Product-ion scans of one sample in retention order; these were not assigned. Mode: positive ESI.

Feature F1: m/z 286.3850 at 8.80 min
124.1215 670 | 162.1386 829 | 164.7945 475 | 189.0548 597 | 189.1670 439 | 207.1757 719 | 208.1706 439 | 219.8948 585 | 220.9422 634 | 221.1476 524 | 224.7842 609 | 242.2460 439 | 248.1470 500 | 257.1444 548 | 263.1617 561 | 269.1800 439 | 284.2350 597 | 284.2939 999

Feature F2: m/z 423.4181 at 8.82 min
109.1016 265 | 121.1097 333 | 147.0423 311 | 269.1310 288 | 277.7114 277 | 288.9200 333 | 321.2306 779 | 322.2443 587 | 323.2499 339 | 373.2227 311 | 373.7303 333 | 389.2800 271 | 393.8974 271 | 394.2521 277 | 399.1909 356 | 421.2271 367 | 421.2954 999 | 421.7678 282

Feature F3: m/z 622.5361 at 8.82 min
113.0608 552 | 131.0840 561 | 224.1343 561 | 268.8830 580 | 279.1722 495 | 283.1291 542 | 293.2127 609 | 336.1559 495 | 363.2071 542 | 364.2251 466 | 488.8726 561 | 493.2244 599 | 520.5935 476 | 555.4150 856 | 619.4069 999 | 619.4568 799 | 620.4188 970 | 620.4514 961

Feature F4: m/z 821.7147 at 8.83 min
133.0602 99 | 167.0653 103 | 175.8922 97 | 187.1500 97 | 197.1334 107 | 235.0535 95 | 256.2263 101 | 289.9222 95 | 301.1446 109 | 313.2769 103 | 422.2648 999 | 423.2662 195 | 424.2728 132 | 438.2963 136 | 465.7050 109 | 497.3091 139 | 562.3369 97 | 804.4875 120

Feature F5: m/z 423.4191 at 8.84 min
288.9194 749 | 421.2906 999

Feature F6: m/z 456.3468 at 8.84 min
128.0695 585 | 133.0988 670 | 155.1074 585 | 173.0905 621 | 173.1377 658 | 196.1291 511 | 218.1929 536 | 248.1566 646 | 251.7206 500 | 266.2307 719 | 268.2381 560 | 325.1754 609 | 366.2370 560 | 409.2279 524 | 427.9610 500 | 428.2904 585 | 431.7852 719 | 454.2979 999

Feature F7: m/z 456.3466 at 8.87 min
116.1087 531 | 135.0988 486 | 216.0784 459 | 245.0663 504 | 258.8000 441 | 268.2245 513 | 294.2855 486 | 303.1785 540 | 310.3049 432 | 313.2173 468 | 331.1370 459 | 357.1627 567 | 362.1474 513 | 423.7154 567 | 424.2422 522 | 444.2318 468 | 453.3364 999 | 454.2890 765

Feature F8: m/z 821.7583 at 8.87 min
123.0819 60 | 197.0162 54 | 226.9496 70 | 231.0896 59 | 383.3504 63 | 421.2903 76 | 422.2654 999 | 423.2675 325 | 424.2722 87 | 475.3864 55 | 483.2492 58 | 494.3204 56 | 497.3174 88 | 565.2592 62 | 653.3323 58 | 681.4109 65 | 777.4636 56 | 817.3956 62

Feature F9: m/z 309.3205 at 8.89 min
101.0967 23 | 109.1016 30 | 149.1343 23 | 195.1687 23 | 252.1182 25 | 270.2758 66 | 273.2859 24 | 280.2603 26 | 286.1738 26 | 286.1973 26 | 289.6884 26 | 291.7341 27 | 294.0702 27 | 303.3445 27 | 306.1511 37 | 306.2103 24 | 307.1871 88 | 307.2243 999

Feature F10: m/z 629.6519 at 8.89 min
158.9649 150 | 165.1241 159 | 185.0464 144 | 193.0840 156 | 226.0178 200 | 261.1577 175 | 262.1473 153 | 276.3039 159 | 279.1867 194 | 284.1544 147 | 313.2687 184 | 314.2778 200 | 374.2641 999 | 375.2674 365 | 555.6774 169 | 567.2803 150 | 627.2906 150 | 627.4020 384

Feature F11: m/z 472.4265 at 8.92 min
167.1029 303 | 174.0525 484 | 183.8384 285 | 200.9538 279 | 207.1039 297 | 215.2546 297 | 218.1308 285 | 228.1406 279 | 245.1283 351 | 249.1697 315 | 267.1304 345 | 315.9731 333 | 344.2109 345 | 344.7396 273 | 346.6590 273 | 430.2502 999 | 430.2933 400 | 433.3033 303

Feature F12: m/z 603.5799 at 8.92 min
61.8938 236 | 144.1014 246 | 175.1750 236 | 186.0573 290 | 188.0001 275 | 231.0984 246 | 237.0772 236 | 259.1806 236 | 279.1930 512 | 280.1929 261 | 341.2199 251 | 347.2192 999 | 348.2199 352 | 392.2285 232 | 530.3721 270 | 531.8578 261 | 600.3388 270 | 601.4046 323

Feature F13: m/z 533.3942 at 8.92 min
158.1276 117 | 187.1526 107 | 198.0899 119 | 257.1218 107 | 291.2313 144 | 308.1282 111 | 380.6898 123 | 395.2528 117 | 488.2390 144 | 500.2183 186 | 506.2609 203 | 507.2808 176 | 515.2404 999 | 516.2395 284 | 517.2527 157 | 530.3510 119 | 531.3076 217 | 531.7523 130

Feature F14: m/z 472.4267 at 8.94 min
174.0497 999 | 200.0465 366 | 210.1127 366 | 217.0976 483 | 229.1966 400 | 235.1967 450 | 270.1371 366 | 278.1987 375 | 279.1853 733 | 280.1894 391 | 289.0959 441 | 344.2477 391 | 405.1959 416 | 426.2291 375 | 430.2570 816 | 431.2528 558 | 438.3334 475 | 469.3184 450

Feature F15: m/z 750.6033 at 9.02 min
93.0739 127 | 190.0491 127 | 242.9239 99 | 332.1729 99 | 389.2432 102 | 455.2951 108 | 462.1733 99 | 536.8160 119 | 549.7365 106 | 570.2792 104 | 637.2988 102 | 693.3451 102 | 694.3492 135 | 709.3807 999 | 710.3784 624 | 711.3772 861 | 712.3818 377 | 716.4135 119

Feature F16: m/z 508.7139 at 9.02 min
90.0732 816 | 222.1457 832 | 225.1451 749 | 226.1434 716 | 254.0839 766 | 264.2310 766 | 266.8768 716 | 291.2245 716 | 306.8930 799 | 371.1764 733 | 373.8800 915 | 424.8952 733 | 427.2074 782 | 475.3119 915 | 492.7602 749 | 505.3409 999 | 505.7149 766 | 506.2117 733

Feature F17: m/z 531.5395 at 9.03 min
160.0777 392 | 171.1169 307 | 187.1308 320 | 220.9315 340 | 235.2059 340 | 246.1101 464 | 273.1904 424 | 292.1483 496 | 294.1656 307 | 301.1271 313 | 317.3115 379 | 330.2211 313 | 376.7132 320 | 484.2988 424 | 496.3443 307 | 502.8017 307 | 529.3629 836 | 529.3979 999

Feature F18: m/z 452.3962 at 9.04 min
165.0881 427 | 174.9722 339 | 196.1454 322 | 200.0830 330 | 205.1213 346 | 217.1943 387 | 218.9838 322 | 235.1783 322 | 255.1219 330 | 261.1414 346 | 268.2371 339 | 293.2073 339 | 369.7171 443 | 412.2312 346 | 418.2563 669 | 449.2185 371 | 449.3206 999 | 450.3376 492

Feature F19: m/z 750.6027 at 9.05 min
148.1116 113 | 158.9668 199 | 223.0897 109 | 304.2459 113 | 340.2133 113 | 379.3049 111 | 466.5421 178 | 472.2843 136 | 490.2764 123 | 649.4563 118 | 709.3759 999 | 709.5145 148 | 710.3796 284 | 711.3738 719 | 712.3762 162 | 716.4197 111 | 747.4919 116 | 747.8617 111

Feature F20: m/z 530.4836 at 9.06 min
149.0177 547 | 246.1122 999 | 260.1211 613 | 274.1418 688 | 292.1513 754 | 304.1804 518 | 364.2365 509 | 402.2059 500 | 443.6990 509 | 456.2714 632 | 463.1451 556 | 489.2950 565 | 515.2682 490 | 527.2398 707 | 527.3086 509 | 527.3494 839 | 528.3414 707 | 528.3903 660

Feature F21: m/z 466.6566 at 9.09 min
114.0235 374 | 138.9910 358 | 174.1419 343 | 192.0985 358 | 224.2001 404 | 226.1409 549 | 227.0993 389 | 252.9312 389 | 282.1958 404 | 325.2545 336 | 351.1903 313 | 361.1486 343 | 399.2510 358 | 424.2400 374 | 426.2957 427 | 428.4759 450 | 464.2735 999 | 464.3395 419

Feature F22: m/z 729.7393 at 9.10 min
109.0727 571 | 185.1360 714 | 217.1244 761 | 252.8806 583 | 334.9025 583 | 357.9191 559 | 373.2847 559 | 389.1419 547 | 456.2687 559 | 469.2462 690 | 496.2256 559 | 527.3303 571 | 583.2441 559 | 628.4551 571 | 691.8551 618 | 726.6457 987 | 727.4522 999 | 727.5179 773

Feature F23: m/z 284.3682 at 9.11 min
57.9665 827 | 95.0850 809 | 102.0955 844 | 109.0996 913 | 123.1194 878 | 134.8375 775 | 151.1139 775 | 155.0825 775 | 205.2043 775 | 207.1728 827 | 212.0208 809 | 222.1489 861 | 225.2211 982 | 234.1393 809 | 255.2018 878 | 261.1515 999 | 264.1342 965 | 266.2728 896

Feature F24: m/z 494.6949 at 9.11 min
55.9438 336 | 86.0055 351 | 196.1067 392 | 213.0913 400 | 226.9582 312 | 242.2849 320 | 243.2971 320 | 263.1649 432 | 268.2440 336 | 270.2944 400 | 288.9265 999 | 342.1618 343 | 375.3246 312 | 379.1737 320 | 411.1660 408 | 431.9008 463 | 441.0668 368 | 460.4771 384

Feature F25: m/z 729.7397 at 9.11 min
182.0569 629 | 191.0793 518 | 207.1757 518 | 263.0778 641 | 273.1808 543 | 278.1427 580 | 303.1541 999 | 309.2576 518 | 367.1779 555 | 403.3322 518 | 456.8337 604 | 528.3766 530 | 552.3666 530 | 588.4062 641 | 683.4697 715 | 683.9275 666 | 685.4790 974 | 727.4854 740

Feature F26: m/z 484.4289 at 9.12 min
111.0787 376 | 135.0016 342 | 173.1533 308 | 207.0612 328 | 214.0818 999 | 217.0392 301 | 226.9612 410 | 270.1603 335 | 279.1856 308 | 287.0464 342 | 344.1226 369 | 378.2096 308 | 441.3468 328 | 442.1330 315 | 443.1317 328 | 452.2523 315 | 452.3115 363 | 482.7942 328

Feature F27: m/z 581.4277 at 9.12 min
121.1053 299 | 148.1252 331 | 173.1323 331 | 237.1418 306 | 254.2840 312 | 327.1660 344 | 465.2275 420 | 509.2913 999 | 521.2567 325 | 535.2708 503 | 537.2839 420 | 552.2778 560 | 553.2795 388 | 562.7356 318 | 563.2722 636 | 569.2823 407 | 579.3013 458 | 579.4003 496

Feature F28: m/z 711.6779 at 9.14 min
127.0470 250 | 185.0667 402 | 197.1195 229 | 278.2094 254 | 364.2139 241 | 398.2614 267 | 423.2565 999 | 423.3304 254 | 455.2872 635 | 456.2758 296 | 456.2894 330 | 635.4727 381 | 637.4787 262 | 661.4437 262 | 679.4603 855 | 680.4719 373 | 681.4652 296 | 708.4848 246

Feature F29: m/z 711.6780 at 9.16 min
161.1343 220 | 168.0435 251 | 226.9472 213 | 278.2074 636 | 285.0373 227 | 381.2648 264 | 423.2614 999 | 424.2587 430 | 424.8914 261 | 425.2581 244 | 455.2921 362 | 456.2687 223 | 474.4057 234 | 516.3574 230 | 635.4713 406 | 679.4643 691 | 707.3902 227 | 709.3889 251

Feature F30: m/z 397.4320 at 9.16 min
123.0001 728 | 132.0791 999 | 132.9954 742 | 133.1010 585 | 145.0178 556 | 212.1048 556 | 250.1696 571 | 262.9293 685 | 263.1423 656 | 321.2715 699 | 334.2216 714 | 337.1708 571 | 344.2776 813 | 356.1591 671 | 358.6870 600 | 359.1921 671 | 383.7827 585 | 395.3193 771

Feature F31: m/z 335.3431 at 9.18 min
110.1035 768 | 132.1454 922 | 143.1238 891 | 154.1225 999 | 179.1795 815 | 200.9538 768 | 206.1401 722 | 220.9404 630 | 241.2343 784 | 265.1536 768 | 274.1812 707 | 304.7114 645 | 317.1769 753 | 318.3154 784 | 325.3508 707 | 328.1995 661 | 328.9821 861 | 332.3253 676

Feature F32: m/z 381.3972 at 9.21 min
98.9793 500 | 109.1000 999 | 117.0690 553 | 123.1084 489 | 141.0534 616 | 150.1348 500 | 158.9596 744 | 175.0989 531 | 181.1212 500 | 189.1671 638 | 190.9116 574 | 219.1255 542 | 266.1560 606 | 306.1862 500 | 322.3053 638 | 325.1143 563 | 345.7043 648 | 379.2890 797

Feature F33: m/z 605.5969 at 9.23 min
80.8842 74 | 127.1122 76 | 221.0993 84 | 249.1828 79 | 276.1821 85 | 279.1921 302 | 280.1997 79 | 289.1779 79 | 347.2216 116 | 349.2354 328 | 350.2400 88 | 410.2956 75 | 426.2056 82 | 564.9996 75 | 585.5485 98 | 591.4857 92 | 602.4225 97 | 603.4203 999

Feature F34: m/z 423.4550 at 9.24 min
151.1557 906 | 176.0720 662 | 186.1473 639 | 188.1097 546 | 193.1839 465 | 277.1451 441 | 288.9218 534 | 290.1600 569 | 293.0583 557 | 316.0730 604 | 341.1950 476 | 348.3326 453 | 364.2295 465 | 395.3724 557 | 397.2618 546 | 400.1980 488 | 421.2358 999 | 421.2957 836

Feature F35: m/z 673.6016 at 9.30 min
57.9301 55 | 147.1171 60 | 211.0976 57 | 245.2095 70 | 263.1242 59 | 279.1908 221 | 320.8589 61 | 349.2347 334 | 382.2760 72 | 473.2887 57 | 495.2549 58 | 604.3192 61 | 605.4379 999 | 606.4415 399 | 607.4547 156 | 654.7658 63 | 671.4212 60 | 671.4973 116

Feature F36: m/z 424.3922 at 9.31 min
95.0812 701 | 160.0729 760 | 173.1010 999 | 186.0982 656 | 198.1461 597 | 217.1918 731 | 262.8263 641 | 267.1698 820 | 279.7779 597 | 288.9183 716 | 297.2832 626 | 331.1660 850 | 331.1913 895 | 331.9268 641 | 378.7440 760 | 421.2910 611 | 421.3473 611 | 422.2913 671

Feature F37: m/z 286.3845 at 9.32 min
90.9745 454 | 131.0818 467 | 133.0965 506 | 162.0957 636 | 202.0019 584 | 238.8855 609 | 268.3041 636 | 284.2938 999 | 284.3300 571

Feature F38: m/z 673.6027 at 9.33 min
150.0568 39 | 279.1931 50 | 349.2306 154 | 350.2391 68 | 393.2227 41 | 435.1407 41 | 435.2984 40 | 467.3557 39 | 584.3364 49 | 603.4409 68 | 605.4379 999 | 605.5205 77 | 606.4401 427 | 607.4497 81 | 652.8798 39 | 658.1320 39 | 662.3294 38 | 671.5096 84

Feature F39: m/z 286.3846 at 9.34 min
109.0995 474 | 171.0753 474 | 190.1589 525 | 202.9133 474 | 207.1741 288 | 215.1496 525 | 241.8683 422 | 251.8592 515 | 257.1411 505 | 260.7109 598 | 263.8948 464 | 284.2946 999 | 284.3320 340

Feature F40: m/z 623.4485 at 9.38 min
422.2487 176 | 477.2365 262 | 499.2044 179 | 503.2439 274 | 504.2464 189 | 517.2220 250 | 535.2632 269 | 545.2526 999 | 546.2567 556 | 547.2697 308 | 563.2751 206 | 564.2728 379 | 565.2725 194 | 573.2501 380 | 577.2774 169 | 591.2609 260 | 605.2750 397 | 621.4122 174

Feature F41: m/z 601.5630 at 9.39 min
173.1300 453 | 207.1747 470 | 208.1854 453 | 226.9540 395 | 279.1921 982 | 292.2312 395 | 307.1797 487 | 347.2164 999 | 349.2318 579 | 375.2173 403 | 392.2571 562 | 441.7030 588 | 470.3118 453 | 500.8686 420 | 532.9841 403 | 566.5379 445 | 599.3593 537 | 599.3999 638

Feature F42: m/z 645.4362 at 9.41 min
167.1091 268 | 219.1373 236 | 277.1740 326 | 349.2369 236 | 429.1884 236 | 481.2173 259 | 521.1996 241 | 538.2368 402 | 553.2780 294 | 561.3395 348 | 585.2513 999 | 586.2516 442 | 595.2311 339 | 605.2735 330 | 613.2367 303 | 627.2576 361 | 628.2617 259 | 643.4202 263

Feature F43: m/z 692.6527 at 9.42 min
154.1276 407 | 168.0596 421 | 224.1970 371 | 254.1413 328 | 262.1428 314 | 274.2441 321 | 277.2101 335 | 294.9241 321 | 357.1419 392 | 387.2912 342 | 392.2564 999 | 449.2869 378 | 485.2764 442 | 543.4061 328 | 559.0789 357 | 629.2831 428 | 638.7420 321 | 690.4857 485

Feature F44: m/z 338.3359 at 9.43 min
121.1021 338 | 125.9860 316 | 131.0726 338 | 132.0265 446 | 132.0789 999 | 141.0556 295 | 143.0833 352 | 144.0775 295 | 161.1292 302 | 189.1686 417 | 200.1031 381 | 207.1739 395 | 287.2114 410 | 297.0873 295 | 300.3198 309 | 307.2627 287 | 311.2095 309 | 319.2426 367

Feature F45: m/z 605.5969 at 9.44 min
166.1227 235 | 193.0812 222 | 235.1291 204 | 237.1079 204 | 279.1897 278 | 289.2415 204 | 300.2888 208 | 303.8160 222 | 309.2399 334 | 349.2311 369 | 350.2400 322 | 459.2053 222 | 586.4672 226 | 602.4060 334 | 602.4682 256 | 602.5321 243 | 603.4219 999 | 603.5380 204

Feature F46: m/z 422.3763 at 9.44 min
136.0461 773 | 145.0680 905 | 158.9644 867 | 168.0620 905 | 180.0141 961 | 188.9809 716 | 191.0874 829 | 208.2165 867 | 216.9236 999 | 229.0733 754 | 261.1448 811 | 288.9405 942 | 323.2488 848 | 341.2714 942 | 350.7424 792 | 387.2321 905 | 388.2076 811 | 420.8282 773

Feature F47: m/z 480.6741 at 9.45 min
47.9655 322 | 145.0664 999 | 148.1106 373 | 176.1029 310 | 189.1642 316 | 212.0811 588 | 256.2962 417 | 266.2498 310 | 335.4119 310 | 386.1874 310 | 412.3851 354 | 437.1389 322 | 446.2820 892 | 447.2839 367 | 448.2792 455 | 449.2780 417 | 477.5183 322 | 478.3011 379

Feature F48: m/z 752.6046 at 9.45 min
185.1086 81 | 279.8973 64 | 301.0961 76 | 392.2533 210 | 393.2566 80 | 410.2665 65 | 470.2761 67 | 506.2253 71 | 541.3021 97 | 697.5862 66 | 709.3774 736 | 710.3821 625 | 711.3782 999 | 712.3200 71 | 712.3767 318 | 713.3801 169 | 749.6023 66 | 750.6577 67

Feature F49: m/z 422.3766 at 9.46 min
186.0908 999 | 186.1170 779 | 208.1361 623 | 218.8544 623 | 266.1817 623 | 278.1922 623 | 288.9211 856 | 323.2599 610 | 345.2010 610 | 356.7074 623 | 367.2119 753 | 376.1921 701 | 376.3349 869 | 377.6832 739 | 381.2646 623 | 388.3253 675 | 402.2390 636 | 406.2702 843

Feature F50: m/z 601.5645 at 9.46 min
118.1218 476 | 149.1391 545 | 185.1329 534 | 206.1172 476 | 209.1621 522 | 270.2909 556 | 274.2274 476 | 280.2031 545 | 285.1544 534 | 295.0980 500 | 309.2447 999 | 345.2048 886 | 347.2137 511 | 452.2773 522 | 475.3033 488 | 542.0520 511 | 598.8821 500 | 599.4022 647

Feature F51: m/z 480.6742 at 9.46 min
174.0891 316 | 212.0873 323 | 233.1507 390 | 246.1168 404 | 256.2484 316 | 256.2947 367 | 269.2874 404 | 269.3235 345 | 273.9803 419 | 313.1007 360 | 351.2829 331 | 439.2756 323 | 446.2889 838 | 447.2711 345 | 448.2840 456 | 465.8122 382 | 478.3015 999 | 479.0804 338

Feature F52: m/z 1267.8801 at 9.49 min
226.9492 22 | 430.7028 22 | 435.3359 22 | 601.2809 23 | 602.3990 24 | 609.0148 22 | 613.2328 40 | 623.2847 52 | 624.2903 30 | 640.4230 28 | 645.2685 999 | 646.2689 368 | 646.3641 25 | 647.2729 216 | 647.3448 24 | 647.4454 40 | 648.2723 32 | 678.4234 27

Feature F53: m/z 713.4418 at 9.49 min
193.0428 115 | 193.0981 128 | 451.7239 113 | 474.4088 113 | 585.2543 181 | 607.2250 507 | 608.2334 192 | 613.2344 187 | 627.2572 134 | 637.2449 171 | 645.2643 999 | 646.2713 179 | 667.2464 429 | 668.2556 130 | 679.4383 126 | 685.4327 111 | 709.4590 152 | 711.4810 210

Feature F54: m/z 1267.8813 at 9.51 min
62.0537 71 | 208.1796 90 | 226.9526 176 | 228.9624 85 | 332.8413 76 | 357.1594 72 | 414.1658 79 | 574.1931 87 | 607.2194 113 | 613.2306 76 | 613.2651 76 | 614.2382 76 | 623.2816 176 | 645.2676 999 | 646.2697 433 | 647.2678 221 | 1022.0053 93 | 1232.8458 81

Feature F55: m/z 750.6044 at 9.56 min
177.0662 57 | 387.1508 37 | 436.2878 48 | 437.2795 77 | 439.3232 44 | 442.2593 37 | 541.3057 41 | 653.3086 39 | 653.3879 46 | 693.3461 42 | 695.3424 49 | 709.3793 999 | 709.7538 39 | 710.3834 525 | 711.3807 390 | 712.3776 255 | 713.3806 41 | 747.4686 46

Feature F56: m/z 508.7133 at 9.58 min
48.0165 447 | 221.1568 400 | 256.2935 704 | 288.9274 409 | 306.8945 999 | 336.2548 476 | 338.1401 409 | 367.1210 400 | 395.3564 485 | 419.2304 733 | 439.3151 533 | 443.8798 428 | 449.1142 514 | 468.3027 419 | 474.2896 504 | 484.7684 400 | 493.3753 400 | 506.5616 618

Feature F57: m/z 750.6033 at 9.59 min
177.0785 39 | 213.0944 36 | 226.9458 49 | 251.2285 36 | 275.1908 36 | 356.9147 38 | 654.3858 47 | 680.4721 47 | 694.3522 41 | 695.3391 66 | 709.3810 999 | 710.3801 435 | 711.3788 593 | 712.3788 209 | 713.3845 42 | 714.4330 37 | 714.4736 41 | 747.5152 40

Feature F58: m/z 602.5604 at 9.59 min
169.1060 234 | 187.1448 244 | 209.1136 267 | 234.1883 225 | 279.1940 525 | 304.1549 366 | 318.1881 244 | 346.1969 671 | 347.2024 263 | 349.2325 999 | 365.1916 272 | 430.3725 263 | 526.8826 267 | 560.3542 286 | 583.4652 347 | 586.6031 267 | 599.8792 291 | 600.4468 286

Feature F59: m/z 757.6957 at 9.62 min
151.0015 196 | 191.9165 208 | 192.1453 192 | 226.9514 288 | 386.2583 211 | 399.1913 211 | 433.1673 261 | 465.3105 265 | 487.2773 680 | 497.2587 208 | 501.2803 246 | 502.2760 999 | 509.2478 192 | 653.3844 327 | 673.5782 242 | 713.3871 419 | 755.4288 281 | 755.4952 234

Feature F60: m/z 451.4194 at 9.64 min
125.0566 505 | 132.0838 426 | 139.1083 471 | 140.1027 729 | 162.9709 573 | 177.0739 539 | 249.9811 685 | 251.0960 561 | 269.8826 516 | 294.1729 539 | 296.1591 438 | 320.2448 505 | 382.1282 483 | 402.8291 449 | 418.2613 505 | 431.3637 415 | 449.3232 999 | 449.3798 763

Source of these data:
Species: Cyanobacteria
MS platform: maXis
Study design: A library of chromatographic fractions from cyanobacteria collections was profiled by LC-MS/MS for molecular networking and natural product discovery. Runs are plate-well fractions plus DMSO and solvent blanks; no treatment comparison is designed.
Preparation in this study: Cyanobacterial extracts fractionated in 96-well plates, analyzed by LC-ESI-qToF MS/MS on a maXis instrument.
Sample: method: LC-ESI-qToF MS/MS, maXis
Dataset: Cyanobacteria
Accession: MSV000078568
